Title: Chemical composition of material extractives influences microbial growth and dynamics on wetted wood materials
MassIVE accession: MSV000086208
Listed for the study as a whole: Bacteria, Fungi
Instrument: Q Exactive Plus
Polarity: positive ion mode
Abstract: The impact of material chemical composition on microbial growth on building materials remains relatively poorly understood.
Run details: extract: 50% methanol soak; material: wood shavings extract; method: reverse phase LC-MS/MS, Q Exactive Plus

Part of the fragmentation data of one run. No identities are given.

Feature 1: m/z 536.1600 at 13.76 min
73.047|0.134
149.045|0.653
188.139|0.057
221.085|0.101
223.063|0.075
281.051|1.000
299.060|0.513
344.977|0.113
415.039|0.089
457.085|0.058

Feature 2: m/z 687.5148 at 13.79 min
75.026|1.000
117.073|0.293
149.044|0.042
226.180|0.046
256.211|0.044
286.220|0.121
307.199|0.037
317.002|0.035
360.235|0.034
451.808|0.035

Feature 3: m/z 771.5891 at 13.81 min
75.026|0.060
117.073|0.020
149.045|0.545
167.056|0.076
286.220|0.094
328.265|0.150
360.237|1.000
361.236|0.107

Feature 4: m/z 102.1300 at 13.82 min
58.065|0.042
59.061|0.129
74.066|0.017
74.096|0.109
102.128|1.000

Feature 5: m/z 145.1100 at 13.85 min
62.929|0.156
100.076|0.032
103.955|1.000
104.959|0.025
121.966|0.323
131.962|0.060
135.982|0.039

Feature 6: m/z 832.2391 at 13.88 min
73.047|0.647
149.045|0.720
221.084|1.000
225.043|0.281
239.094|0.203
268.978|0.200
281.050|0.728
285.010|0.433
299.060|0.407
355.069|0.672

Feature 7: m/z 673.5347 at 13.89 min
75.026|1.000
89.042|0.036
93.037|0.073
117.073|0.318
286.219|0.219
287.223|0.021
304.230|0.096
328.266|0.091

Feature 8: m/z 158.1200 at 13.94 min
69.977|0.021
72.999|0.019
90.976|0.085
102.092|0.026
117.960|0.024
158.117|1.000

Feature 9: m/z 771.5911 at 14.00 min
75.026|0.089
149.045|0.488
167.056|0.033
221.086|0.028
286.220|0.081
304.230|0.031
328.265|0.131
360.238|1.000
361.239|0.186
700.847|0.020

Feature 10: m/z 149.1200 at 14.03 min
59.049|0.600
73.065|1.000
74.883|0.030
105.033|0.053
105.985|0.033
121.028|0.132
121.078|0.035

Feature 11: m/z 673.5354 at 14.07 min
75.026|1.000
76.025|0.026
89.042|0.030
93.036|0.060
117.073|0.364
286.219|0.194
304.230|0.088
328.266|0.098

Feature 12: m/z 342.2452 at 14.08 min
55.988|0.033
74.024|0.039
75.026|1.000
76.025|0.054
89.042|0.049
93.036|0.042
117.073|0.103
166.038|0.046
301.141|0.574
